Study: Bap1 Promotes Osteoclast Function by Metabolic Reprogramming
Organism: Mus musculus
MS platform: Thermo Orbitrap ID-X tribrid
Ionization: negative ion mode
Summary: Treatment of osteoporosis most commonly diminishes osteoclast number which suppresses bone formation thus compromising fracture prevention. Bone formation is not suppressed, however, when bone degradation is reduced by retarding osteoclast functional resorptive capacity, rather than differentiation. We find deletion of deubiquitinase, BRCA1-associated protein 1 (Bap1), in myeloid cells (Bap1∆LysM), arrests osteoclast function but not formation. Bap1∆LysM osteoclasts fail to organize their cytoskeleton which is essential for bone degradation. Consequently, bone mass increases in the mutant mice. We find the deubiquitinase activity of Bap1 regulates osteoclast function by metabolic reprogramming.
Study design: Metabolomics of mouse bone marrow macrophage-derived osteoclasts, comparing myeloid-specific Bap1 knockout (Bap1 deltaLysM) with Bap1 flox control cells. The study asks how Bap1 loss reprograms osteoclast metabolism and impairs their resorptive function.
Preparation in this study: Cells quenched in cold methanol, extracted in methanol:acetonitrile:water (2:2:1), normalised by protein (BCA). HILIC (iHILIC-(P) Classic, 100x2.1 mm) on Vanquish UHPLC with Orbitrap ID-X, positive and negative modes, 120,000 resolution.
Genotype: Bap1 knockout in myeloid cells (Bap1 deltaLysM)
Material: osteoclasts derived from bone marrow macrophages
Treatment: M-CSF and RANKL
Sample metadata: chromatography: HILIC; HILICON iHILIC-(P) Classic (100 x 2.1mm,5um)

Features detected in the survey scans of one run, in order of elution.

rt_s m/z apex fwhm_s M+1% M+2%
616 129.092 1.8e3 56 - -
616 634.783 1.7e3 13 - -
616 478.792 1.6e3 8 - -
616 480.801 1.5e3 15 - -
618 158.925 2.8e4 10 - -
618 260.874 2.4e4 13 - -
618 98.025 2.2e4 17 - -
618 116.035 1.3e4 13 - -
618 78.959 7.4e3 27 - -
618 436.839 6.4e3 15 - -
618 414.857 3.4e3 23 - -
618 276.848 1.9e3 10 - -
618 342.316 1.9e3 25 - -
618 648.870 1.9e3 8 - -
618 522.755 1.8e3 8 - -
618 316.869 1.8e3 10 - -
620 115.051 9.7e3 17 - -
620 147.030 3.2e3 8 - -
620 612.804 1.9e3 10 - -
622 87.009 1.7e4 15 - -
622 121.041 1.7e4 38 - -
624 96.970 2.3e4 12 - -
624 157.052 2.0e3 36 - -
624 154.942 1.4e3 46 - -
626 196.939 3.2e4 15 - -
626 145.098 2.8e4 13 6 -
626 174.961 4.6e3 71 - -
626 156.950 3.1e3 31 - -
626 294.916 1.5e3 8 - -
628 123.902 1.8e4 15 - -
628 116.072 1.1e4 65 - -
628 343.044 3.8e3 13 - -
628 365.027 2.4e3 13 - -
630 112.052 2.5e4 42 - -
630 114.936 6.4e3 75 - -
630 165.041 1.6e3 25 - -
630 138.987 1.5e3 79 - -
630 132.868 1.5e3 19 - -
632 173.497 3.6e3 8 - -
634 122.044 1.5e3 50 - -
634 140.046 1.4e3 205 - -
636 88.040 2.6e4 79 - -
638 123.902 1.6e4 8 - -
638 141.021 3.6e3 44 - -
639 128.035 3.8e4 33 - -
639 547.015 3.2e3 19 - -
639 393.032 3.1e3 17 - -
639 568.996 2.3e3 15 - -
639 235.079 2.0e3 13 - -
641 178.060 1.0e4 15 - -
641 371.050 7.4e3 17 - -
641 82.030 6.3e3 199 - -
641 195.086 6.2e3 15 - -
641 156.078 5.7e3 13 - -
641 525.032 3.8e3 15 - -
641 174.101 2.9e3 11 - -
641 156.942 2.0e3 23 - -
641 523.180 1.5e3 8 - -
641 169.062 1.5e3 178 - -
641 545.163 1.5e3 10 - -
643 369.198 2.0e3 10 - -
643 255.108 1.8e3 11 - -
645 123.902 1.6e4 13 - -
645 116.928 1.6e4 50 - -
645 318.858 1.4e4 10 - -
645 158.925 5.7e3 13 - -
645 174.962 4.5e3 13 - -
645 239.140 1.9e3 63 - -
645 126.020 1.8e3 169 - -
645 173.108 1.7e3 10 - -
645 700.997 1.3e3 15 - -
647 97.041 8.2e3 10 - -
647 151.061 1.6e3 15 - -
647 199.134 1.5e3 56 - -
649 112.986 4.5e4 56 - -
649 91.030 1.3e4 11 - -
649 102.020 7.3e3 88 - -
649 147.030 3.5e3 25 - -
649 232.925 1.6e3 62 - -
651 196.938 3.9e4 8 - -
651 75.009 2.5e4 71 - -
651 121.041 1.9e4 25 - -
651 101.024 1.5e4 33 - -
651 178.051 1.5e4 74 - -
651 152.046 1.5e3 100 - -
651 103.004 1.4e3 134 - -
653 130.087 1.9e4 40 - -
653 116.035 1.7e4 46 - -
653 97.041 9.1e3 52 - -
653 526.886 3.3e3 52 - -
653 414.859 2.6e3 39 - -
653 159.031 1.5e3 83 - -
653 160.052 1.5e3 38 - -
655 93.001 2.2e4 135 - -
655 91.030 1.3e4 10 - -
655 126.905 1.1e4 46 - -
655 124.040 7.6e3 196 - -
655 548.867 5.3e3 19 - -
655 86.025 4.3e3 282 - -
655 107.934 3.9e3 192 - -
655 159.066 2.5e3 63 - -
655 130.041 2.4e3 33 - -
655 174.041 1.9e3 65 - -
655 394.872 1.7e3 15 - -
655 117.004 1.3e3 163 - -
657 96.960 1.2e4 23 - -
657 126.031 3.5e3 63 - -
657 154.942 1.6e3 44 - -
657 594.793 1.3e3 29 - -
659 128.035 3.5e4 10 - -
659 123.902 1.8e4 23 - -
659 91.040 1.1e4 27 - -
659 115.051 1.0e4 19 - -
659 105.936 8.1e3 74 - -
659 212.913 3.8e3 52 - -
660 372.902 1.3e4 69 - -
660 114.936 4.4e3 8 - -
660 93.019 4.1e3 50 - -
660 312.901 3.2e3 37 - -
660 256.906 2.9e3 42 - -
660 570.847 2.9e3 29 - -
660 330.911 2.3e3 38 - -
660 274.916 2.1e3 73 - -
660 294.890 2.1e3 37 - -
660 374.878 2.0e3 54 - -
660 170.082 1.8e3 106 - -
660 145.041 1.7e3 110 - -
660 278.930 1.5e3 19 - -
660 187.134 1.3e3 27 - -
660 154.026 1.3e3 131 - -
662 113.024 4.8e3 240 - -
662 94.030 4.8e3 199 - -
662 117.056 1.7e3 15 - -
662 172.098 1.5e3 67 - -
662 121.031 1.4e3 71 - -
662 325.184 1.3e3 14 - -
664 82.041 9.2e3 110 - -
664 108.045 2.5e3 195 - -
664 198.909 1.5e3 8 - -
664 155.083 1.3e3 73 - -
666 96.977 5.4e3 14 - -
666 398.825 4.0e3 12 - -
666 255.230 3.6e3 35 - -
666 160.025 2.6e3 69 - -
666 148.061 1.8e3 60 - -
668 98.025 2.7e4 44 - -
668 96.970 1.9e4 33 - -
668 101.024 1.6e4 12 - -
668 116.929 1.6e4 23 - -
668 126.905 9.4e3 8 - -
668 92.025 5.9e3 300 - -
668 414.860 1.9e3 25 - -
668 572.812 1.4e3 35 - -
668 158.036 1.3e3 60 - -
670 96.970 1.8e4 6 - -
670 272.883 2.5e3 39 - -
670 126.056 2.0e3 156 - -
670 141.056 1.4e3 21 - -
670 179.057 1.4e3 21 - -
670 140.986 1.3e3 81 - -
672 83.025 3.3e4 63 - -
672 410.859 1.4e3 60 - -
674 91.040 1.2e4 15 - -
674 126.905 1.0e4 12 - -
674 86.975 6.0e3 8 - -
674 78.959 5.6e3 27 - -
674 73.029 4.6e3 203 - -
674 147.030 3.4e3 27 - -
674 120.045 2.0e3 58 - -
676 195.906 3.1e3 35 - -
676 592.830 2.4e3 25 - -
676 242.176 1.4e3 31 - -
678 196.939 4.7e4 31 - -
678 93.009 3.8e4 92 - -
678 89.024 3.6e4 71 - -
678 155.002 1.3e4 213 - -
678 166.054 1.2e4 10 - -
678 216.925 9.6e3 75 - -
678 234.936 6.4e3 73 - -
678 235.954 5.8e3 73 - -
678 115.040 5.6e3 293 - -
678 548.868 3.9e3 19 - -
678 570.848 2.7e3 27 - -
678 258.882 2.0e3 31 - -
678 186.113 1.5e3 65 - -
678 105.019 1.5e3 17 - -
680 128.035 3.7e4 38 - -
680 394.884 8.3e3 48 - -
680 96.977 6.7e3 21 - -
680 214.833 2.3e3 50 - -
680 162.031 2.0e3 12 - -
680 87.020 1.8e3 29 - -
680 94.001 1.4e3 44 - -
680 224.983 1.4e3 35 - -
680 215.093 1.3e3 79 - -
680 270.102 1.3e3 54 - -
682 95.980 1.0e4 21 - -
682 159.103 1.8e3 31 - -
682 230.914 1.3e3 67 - -
684 100.986 3.0e4 65 - -
